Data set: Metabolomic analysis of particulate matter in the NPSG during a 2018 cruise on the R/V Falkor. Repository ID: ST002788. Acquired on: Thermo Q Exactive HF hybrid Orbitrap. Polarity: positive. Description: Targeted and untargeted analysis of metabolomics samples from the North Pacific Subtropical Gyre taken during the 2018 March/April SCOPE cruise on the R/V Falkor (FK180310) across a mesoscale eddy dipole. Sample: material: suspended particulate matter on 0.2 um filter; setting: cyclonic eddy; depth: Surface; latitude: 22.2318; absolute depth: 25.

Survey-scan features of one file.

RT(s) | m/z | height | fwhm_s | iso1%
790 | 254.962 | 5.3e4 | 6 | -
790 | 600.890 | 5.2e4 | 14 | -
791 | 252.965 | 2.9e5 | 30 | -
791 | 223.005 | 2.8e5 | 57 | -
791 | 296.972 | 2.5e5 | 32 | -
791 | 250.026 | 2.1e5 | 25 | -
791 | 584.913 | 2.1e5 | 25 | -
791 | 310.953 | 2.0e5 | 25 | -
791 | 368.905 | 2.0e5 | 28 | -
791 | 881.487 | 1.9e5 | 15 | -
791 | 609.863 | 1.9e5 | 27 | -
791 | 713.888 | 1.8e5 | 23 | -
791 | 700.861 | 1.8e5 | 32 | -
791 | 294.938 | 1.8e5 | 40 | -
791 | 336.002 | 1.7e5 | 35 | -
791 | 253.144 | 1.2e5 | 268 | -
791 | 409.932 | 1.1e5 | 27 | -
791 | 611.860 | 1.1e5 | 24 | -
791 | 817.948 | 9.3e4 | 14 | -
791 | 579.871 | 9.0e4 | 19 | -
791 | 535.506 | 8.7e4 | 18 | -
791 | 178.123 | 8.5e4 | 37 | -
791 | 374.932 | 8.5e4 | 30 | -
791 | 765.994 | 8.0e4 | 6 | -
791 | 584.814 | 7.3e4 | 21 | -
791 | 826.984 | 7.1e4 | 13 | -
791 | 874.446 | 7.0e4 | 8 | -
791 | 311.185 | 6.7e4 | 191 | -
791 | 184.074 | 6.0e4 | 7 | -
791 | 263.036 | 5.6e4 | 47 | -
792 | 103.051 | 2.6e5 | 32 | -
792 | 826.886 | 2.5e5 | 19 | -
792 | 367.971 | 1.9e5 | 34 | -
792 | 650.501 | 1.9e5 | 17 | -
792 | 134.025 | 1.7e5 | 23 | -
792 | 246.028 | 1.6e5 | 56 | -
792 | 295.976 | 1.6e5 | 34 | -
792 | 625.840 | 1.5e5 | 30 | -
792 | 535.895 | 1.5e5 | 26 | -
792 | 712.953 | 1.4e5 | 25 | -
